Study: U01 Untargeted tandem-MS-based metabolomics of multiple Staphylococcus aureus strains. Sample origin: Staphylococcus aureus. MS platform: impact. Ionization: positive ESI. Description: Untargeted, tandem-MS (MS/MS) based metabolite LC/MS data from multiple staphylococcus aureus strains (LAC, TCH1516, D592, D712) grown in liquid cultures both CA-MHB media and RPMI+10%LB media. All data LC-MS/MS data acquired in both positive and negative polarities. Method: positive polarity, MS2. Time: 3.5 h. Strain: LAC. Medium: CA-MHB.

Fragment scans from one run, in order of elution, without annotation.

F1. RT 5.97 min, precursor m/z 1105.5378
(1105.535,100.00)
(1085.562,7.45)
(1084.564,6.81)
(344.183,6.12)
(583.318,3.40)
(1086.567,2.55)
(1057.551,1.79)
(183.149,1.62)
(926.497,1.52)
(991.543,1.47)
(245.112,1.44)
(927.505,1.34)
(730.390,1.27)
(991.027,1.24)
(365.212,1.17)
(345.186,1.15)
(341.187,1.08)
(391.237,1.06)
(211.139,1.03)
(819.943,1.01)
(337.215,1.01)
(360.181,1.01)
(1103.585,0.98)
(840.433,0.98)
(308.198,0.97)
(720.350,0.95)
(933.542,0.94)
(229.151,0.94)

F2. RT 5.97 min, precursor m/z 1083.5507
(1083.552,100.00)
(344.182,44.36)
(365.216,29.47)
(227.101,16.24)
(609.339,15.48)
(583.322,14.99)
(926.500,14.88)
(638.351,14.71)
(927.502,14.25)
(719.342,13.18)
(1056.559,12.05)
(839.432,10.85)
(584.336,9.89)
(345.185,9.64)
(245.111,9.38)
(1032.624,9.08)
(337.225,8.50)
(577.297,7.20)
(1055.554,7.20)
(229.155,6.56)
(475.233,6.16)
(926.553,6.06)
(383.219,5.56)
(559.294,5.44)
(676.378,5.26)
(848.462,5.12)
(213.086,5.07)
(230.117,4.99)

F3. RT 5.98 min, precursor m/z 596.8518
(342.181,100.00)
(344.182,97.56)
(227.101,85.74)
(455.265,82.32)
(583.321,81.93)
(239.209,61.23)
(267.206,50.88)
(199.108,39.65)
(140.143,38.09)
(427.270,33.89)
(120.078,29.15)
(229.117,27.49)
(217.132,26.39)
(345.182,24.73)
(472.295,24.08)
(195.113,22.88)
(456.267,21.11)
(584.330,20.34)
(245.124,19.13)
(314.186,18.51)
(343.181,17.48)
(428.269,14.60)
(326.171,12.95)
(228.106,12.47)
(358.215,12.01)
(425.214,11.85)
(268.212,11.33)
(486.274,10.90)

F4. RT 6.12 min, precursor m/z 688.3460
(335.148,100.00)
(183.149,70.56)
(363.146,67.92)
(211.143,64.06)
(116.070,38.21)
(336.151,27.42)
(268.073,26.90)
(326.204,25.83)
(437.194,17.00)
(364.152,14.54)
(250.063,14.34)
(212.148,10.85)
(460.192,8.82)
(327.209,8.46)
(269.071,7.63)
(573.282,7.35)
(86.101,5.36)
(274.272,5.28)
(337.157,5.28)
(685.323,4.93)
(432.200,4.85)
(229.159,4.53)
(213.149,4.05)
(310.159,3.93)
(397.162,3.93)
(609.012,3.93)
(358.197,3.89)
(365.148,3.89)

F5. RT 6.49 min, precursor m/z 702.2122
(355.068,100.00)
(299.062,50.24)
(359.029,41.77)
(371.100,30.37)
(356.070,28.74)
(223.062,27.66)
(225.044,27.47)
(281.051,27.47)
(357.071,25.32)
(285.009,24.89)
(429.087,24.43)
(341.017,24.04)
(360.026,13.85)
(266.999,13.73)
(297.083,12.76)
(224.063,11.65)
(430.088,11.41)
(342.019,11.21)
(300.059,10.35)
(167.055,10.28)
(207.031,9.07)
(373.086,8.76)
(372.103,8.44)
(301.060,8.20)
(361.026,7.56)
(149.044,6.40)
(133.084,5.62)
(343.013,5.57)

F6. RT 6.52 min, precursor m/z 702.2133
(355.069,100.00)
(299.061,48.05)
(223.062,39.04)
(356.069,33.54)
(359.026,33.50)
(429.089,27.20)
(285.009,26.59)
(225.043,26.15)
(341.018,22.72)
(281.052,22.06)
(371.100,21.56)
(357.068,20.86)
(300.063,13.21)
(297.081,11.27)
(266.999,11.18)
(430.089,10.13)
(167.054,8.87)
(301.060,7.87)
(282.049,7.30)
(445.121,7.18)
(360.034,7.17)
(149.044,6.82)
(224.063,6.24)
(373.083,5.96)
(372.105,5.62)
(286.009,5.44)
(361.026,5.42)
(226.039,5.37)

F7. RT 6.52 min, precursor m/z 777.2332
(355.070,100.00)
(371.100,45.31)
(299.062,43.65)
(359.029,33.13)
(429.088,32.28)
(356.070,32.08)
(223.063,27.78)
(341.019,20.86)
(285.008,20.12)
(357.067,16.58)
(281.050,15.91)
(360.027,13.53)
(430.088,12.72)
(372.098,11.29)
(300.062,10.99)
(297.080,10.71)
(445.118,10.46)
(266.996,10.04)
(431.086,9.59)
(373.103,9.47)
(167.054,8.54)
(225.042,8.25)
(361.026,7.31)
(342.013,6.43)
(503.108,6.29)
(301.063,5.18)
(149.044,5.10)
(343.015,5.08)

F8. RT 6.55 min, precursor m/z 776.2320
(355.069,100.00)
(299.062,47.27)
(359.027,39.11)
(356.071,34.08)
(371.100,33.13)
(223.063,27.54)
(285.011,22.39)
(341.019,21.29)
(357.066,20.89)
(429.089,20.72)
(267.000,17.66)
(281.050,17.53)
(225.042,16.14)
(372.100,13.62)
(430.089,11.65)
(297.080,11.15)
(373.080,10.60)
(224.062,10.07)
(300.061,9.03)
(445.121,8.75)
(360.030,8.36)
(431.084,8.15)
(415.035,7.48)
(167.055,6.95)
(282.049,5.83)
(149.045,5.55)
(342.018,5.45)
(286.011,5.43)

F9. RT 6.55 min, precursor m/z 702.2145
(355.070,100.00)
(223.061,53.12)
(299.062,52.59)
(359.026,34.45)
(356.072,33.94)
(341.016,31.86)
(429.087,30.47)
(371.102,26.81)
(285.013,26.29)
(167.055,24.51)
(281.050,22.63)
(357.063,22.63)
(225.044,17.68)
(297.083,12.78)
(361.020,10.96)
(372.101,10.84)
(266.997,10.36)
(415.038,10.36)
(301.056,9.75)
(224.065,9.44)
(342.026,9.24)
(430.092,9.09)
(149.046,8.58)
(300.064,7.92)
(343.016,7.50)
(445.115,7.43)
(239.097,7.24)
(373.091,7.07)

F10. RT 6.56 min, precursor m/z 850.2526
(355.070,100.00)
(356.071,38.33)
(371.102,36.72)
(299.061,28.42)
(429.086,23.49)
(359.028,20.47)
(223.065,17.83)
(300.061,17.14)
(372.102,16.47)
(430.087,16.33)
(297.079,15.49)
(357.059,13.49)
(285.011,13.05)
(445.120,12.85)
(551.503,12.44)
(281.049,12.12)
(360.028,10.24)
(341.016,10.21)
(149.041,8.44)
(221.083,8.00)
(225.041,7.37)
(373.082,7.31)
(552.505,7.10)
(267.002,6.90)
(361.019,6.41)
(207.033,5.71)
(167.059,5.28)
(301.058,5.02)

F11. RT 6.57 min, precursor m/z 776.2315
(355.070,100.00)
(299.063,49.17)
(356.071,35.42)
(359.031,33.72)
(371.099,32.03)
(223.064,29.59)
(429.089,24.35)
(281.053,22.78)
(357.064,21.42)
(341.018,20.39)
(360.030,20.36)
(225.042,19.41)
(372.100,16.04)
(285.008,15.97)
(266.999,13.34)
(300.064,13.29)
(297.083,12.38)
(430.092,11.43)
(286.007,9.92)
(445.118,9.86)
(342.018,9.20)
(431.087,9.01)
(224.065,8.81)
(361.028,7.59)
(415.035,6.55)
(446.122,6.36)
(301.060,5.31)
(287.007,5.27)

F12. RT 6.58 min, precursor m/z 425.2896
(425.288,100.00)
(299.265,10.35)
(315.124,9.42)
(101.110,7.56)
(130.081,6.90)
(423.186,6.63)
(101.059,6.24)
(221.039,5.57)
(229.209,5.57)
(150.060,5.44)

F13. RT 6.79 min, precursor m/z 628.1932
(355.070,100.00)
(223.063,48.95)
(299.062,39.01)
(356.069,30.37)
(285.009,28.15)
(225.043,24.55)
(281.051,21.03)
(371.102,20.25)
(357.067,18.33)
(359.027,17.99)
(266.998,15.95)
(341.018,12.71)
(224.064,11.10)
(429.088,10.50)
(300.062,9.13)
(286.010,7.86)
(372.101,7.59)
(207.032,7.17)
(360.030,6.90)
(373.088,5.51)
(430.092,5.33)
(297.081,5.15)
(226.043,4.87)
(149.046,4.69)
(287.011,4.61)
(167.056,4.39)
(282.049,4.08)
(301.062,4.08)

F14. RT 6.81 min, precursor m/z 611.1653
(355.070,100.00)
(299.061,47.36)
(285.010,28.66)
(225.037,28.27)
(266.999,22.17)
(239.099,20.24)
(356.070,19.41)
(310.304,18.25)
(268.001,16.06)
(281.054,15.10)
(357.068,15.10)
(303.014,13.43)
(167.056,12.79)
(286.012,12.47)
(400.988,12.21)
(282.280,10.22)
(373.088,9.25)
(221.081,8.94)
(359.032,8.81)
(489.057,8.81)
(311.309,7.97)
(609.571,7.84)
(300.067,7.58)
(421.228,7.58)
(342.008,7.45)
(308.291,7.32)
(117.092,6.88)
(169.056,6.43)

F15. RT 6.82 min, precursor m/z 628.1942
(355.070,100.00)
(223.063,65.23)
(299.063,44.02)
(285.010,42.09)
(356.069,35.03)
(225.043,30.96)
(281.052,29.27)
(359.029,21.57)
(267.000,19.75)
(224.063,16.86)
(357.066,16.39)
(371.098,15.91)
(207.031,12.60)
(341.019,11.04)
(300.065,9.81)
(286.013,9.12)
(429.088,8.84)
(149.046,7.88)
(372.102,7.60)
(167.055,7.55)
(301.059,7.24)
(430.086,6.85)
(360.028,6.59)
(282.049,6.33)
(227.036,5.18)
(226.043,5.09)
(267.998,4.86)
(373.093,4.84)

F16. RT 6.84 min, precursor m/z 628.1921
(355.070,100.00)
(299.061,78.08)
(223.063,56.40)
(225.042,39.87)
(359.025,39.82)
(356.073,37.13)
(285.014,36.13)
(281.050,32.57)
(371.100,32.06)
(224.065,24.26)
(357.068,22.66)
(266.999,21.78)
(300.063,18.38)
(341.013,14.14)
(430.086,11.58)
(360.024,11.25)
(373.089,10.83)
(207.027,9.53)
(297.081,9.19)
(286.012,9.06)
(429.086,8.73)
(372.100,8.69)
(149.060,8.64)
(268.973,7.81)
(283.045,7.43)
(226.047,7.39)
(282.043,6.96)
(342.013,6.92)

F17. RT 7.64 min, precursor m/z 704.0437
(644.010,100.00)
(646.005,12.16)
(602.037,7.88)
(645.021,6.75)
(622.027,6.64)
(603.027,6.53)
(147.078,6.47)
(522.786,5.80)
(114.064,5.51)
(459.245,5.35)
(356.696,4.61)
(522.891,4.61)
(523.904,4.61)
(659.940,4.56)
(320.966,4.50)
(593.273,4.45)

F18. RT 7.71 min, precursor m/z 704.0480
(644.007,100.00)
(645.017,14.73)
(646.012,12.66)
(602.036,12.40)
(643.901,12.19)
(503.145,5.78)
(561.730,5.73)
(198.124,5.31)
(585.769,5.26)
(332.696,4.90)
(84.080,4.84)
(221.833,4.84)
(486.862,4.79)
(149.047,4.69)
(416.189,4.17)
(588.940,4.17)
(562.124,4.11)
(392.918,4.06)

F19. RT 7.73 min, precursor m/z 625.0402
(622.028,100.00)
(623.032,31.74)
(540.007,13.02)
(477.990,5.42)
(558.014,4.22)
(541.008,3.38)
(393.973,3.26)

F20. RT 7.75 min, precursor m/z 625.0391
(622.031,100.00)
(623.034,31.32)
(540.007,12.36)
(477.990,5.20)
(393.971,3.59)
(558.019,3.56)
(475.993,3.51)

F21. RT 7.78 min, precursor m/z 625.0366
(622.028,100.00)
(623.031,29.22)
(540.006,12.79)
(477.989,4.93)
(558.014,4.35)
(475.993,3.74)
(541.006,3.33)
(455.988,3.12)

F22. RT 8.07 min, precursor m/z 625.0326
(622.028,100.00)
(623.033,31.25)
(540.005,11.92)
(477.989,4.98)
(558.016,4.26)
(541.009,3.08)

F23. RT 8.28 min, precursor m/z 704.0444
(644.015,100.00)
(645.006,14.39)
(645.049,5.17)
(597.962,5.04)
(544.881,4.52)
(602.059,4.31)
(602.013,4.22)
(551.964,4.05)
(173.019,4.01)
(302.071,3.79)
(176.074,3.62)
(643.948,3.62)
(426.822,3.58)
(454.094,3.53)
(135.900,3.49)

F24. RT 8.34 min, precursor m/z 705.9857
(644.007,100.00)
(645.008,15.70)
(705.985,14.66)
(602.017,10.63)
(622.024,7.96)
(492.261,5.67)
(163.086,5.12)
(519.965,4.41)
(86.910,4.36)
(379.031,4.36)
(418.679,4.25)

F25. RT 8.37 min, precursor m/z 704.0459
(644.008,100.00)
(645.012,17.05)
(602.027,15.80)
(646.018,5.05)
(685.977,5.01)
(411.838,3.48)
(475.992,3.48)
(413.980,3.31)
(411.098,3.23)

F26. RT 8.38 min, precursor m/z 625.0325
(622.029,100.00)
(623.032,31.35)
(540.007,11.98)
(477.991,5.08)
(558.018,4.41)

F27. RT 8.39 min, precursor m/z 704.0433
(644.011,100.00)
(645.018,25.07)
(513.958,5.47)
(322.058,5.24)
(173.037,5.15)
(393.962,4.83)
(326.886,4.47)
(506.208,3.87)
(640.808,3.83)
(645.991,3.65)
(428.190,3.56)
(698.185,3.56)

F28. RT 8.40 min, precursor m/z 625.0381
(622.029,100.00)
(623.032,31.20)
(540.007,13.13)
(558.018,4.05)
(477.990,3.96)
(541.009,3.91)
(455.988,3.36)

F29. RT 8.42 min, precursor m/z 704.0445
(644.010,100.00)
(645.015,17.87)
(602.021,15.27)
(643.943,13.87)
(84.081,7.16)
(82.947,6.91)
(603.026,6.21)
(352.858,5.26)
(429.921,5.11)
(503.403,5.01)
(454.005,4.91)
(80.947,4.86)
(627.823,4.36)

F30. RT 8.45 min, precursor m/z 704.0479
(644.011,100.00)
(645.019,16.31)
(602.026,9.66)
(643.914,8.45)
(528.922,4.23)
(376.758,4.13)
(622.034,4.13)
(657.104,4.03)
(642.864,3.92)

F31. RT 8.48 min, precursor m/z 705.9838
(644.009,100.00)
(645.013,22.67)
(602.016,11.33)
(622.039,6.87)
(643.947,6.65)
(685.967,4.95)
(582.010,4.60)
(466.851,4.37)
(174.984,4.24)
(603.955,4.06)
(644.122,4.02)
(518.952,3.75)
(448.994,3.70)
(586.685,3.70)
(679.985,3.66)
(686.044,3.66)
(459.192,3.57)
(492.963,3.48)

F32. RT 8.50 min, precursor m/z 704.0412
(644.011,100.00)
(645.011,13.31)
(602.015,7.40)
(272.971,4.39)
(644.945,3.86)
(623.024,3.78)
(364.096,3.66)
(373.846,3.62)
(520.898,3.54)
(644.111,3.54)
(403.142,3.38)
(423.966,3.34)
(686.027,3.34)
(205.901,3.21)

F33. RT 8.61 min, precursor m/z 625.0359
(622.029,100.00)
(623.032,29.96)
(540.006,11.78)
(477.990,4.80)
(558.016,3.67)

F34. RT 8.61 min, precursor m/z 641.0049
(602.032,100.00)
(356.887,69.68)
(247.081,67.09)

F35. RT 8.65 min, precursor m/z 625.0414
(622.029,100.00)
(623.032,32.57)
(540.006,13.12)
(477.990,5.71)
(558.017,3.72)
(393.971,3.25)
(541.009,3.21)

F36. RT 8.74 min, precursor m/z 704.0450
(644.012,100.00)
(645.014,18.92)
(602.028,11.65)
(84.959,7.22)
(538.993,5.85)
(384.020,4.85)
(462.852,4.80)
(519.975,4.48)
(613.993,4.27)
(423.911,4.22)
(449.901,4.11)
(178.891,4.06)

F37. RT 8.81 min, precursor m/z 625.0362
(622.029,100.00)
(623.032,32.08)
(540.006,12.05)
(558.017,4.51)
(477.990,4.48)
(475.994,3.31)
(541.008,3.12)
(393.971,3.05)

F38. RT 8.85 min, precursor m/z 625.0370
(622.029,100.00)
(623.033,29.93)
(540.005,12.98)
(477.991,5.36)
(558.018,5.26)
(475.993,3.69)
(393.972,3.58)

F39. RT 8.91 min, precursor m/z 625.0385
(622.029,100.00)
(623.032,30.69)
(540.005,11.00)
(477.990,4.41)
(558.016,3.70)
(541.007,3.06)

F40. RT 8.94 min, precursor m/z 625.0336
(622.029,100.00)
(623.032,33.03)
(540.007,12.61)
(477.988,4.76)
(558.016,4.43)
(541.007,3.49)
(393.971,3.04)

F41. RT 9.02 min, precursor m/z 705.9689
(644.001,100.00)
(705.966,18.92)
(602.022,18.65)
(644.994,17.08)
(622.014,11.90)
(643.921,6.41)
(643.891,4.83)
(84.079,4.13)
(483.006,4.13)
(223.973,3.99)
(643.853,3.99)
(375.079,3.95)
(602.977,3.64)
(434.949,3.60)
(603.028,3.56)
(685.969,3.56)
(498.795,3.47)
(639.012,3.42)
(643.353,3.42)
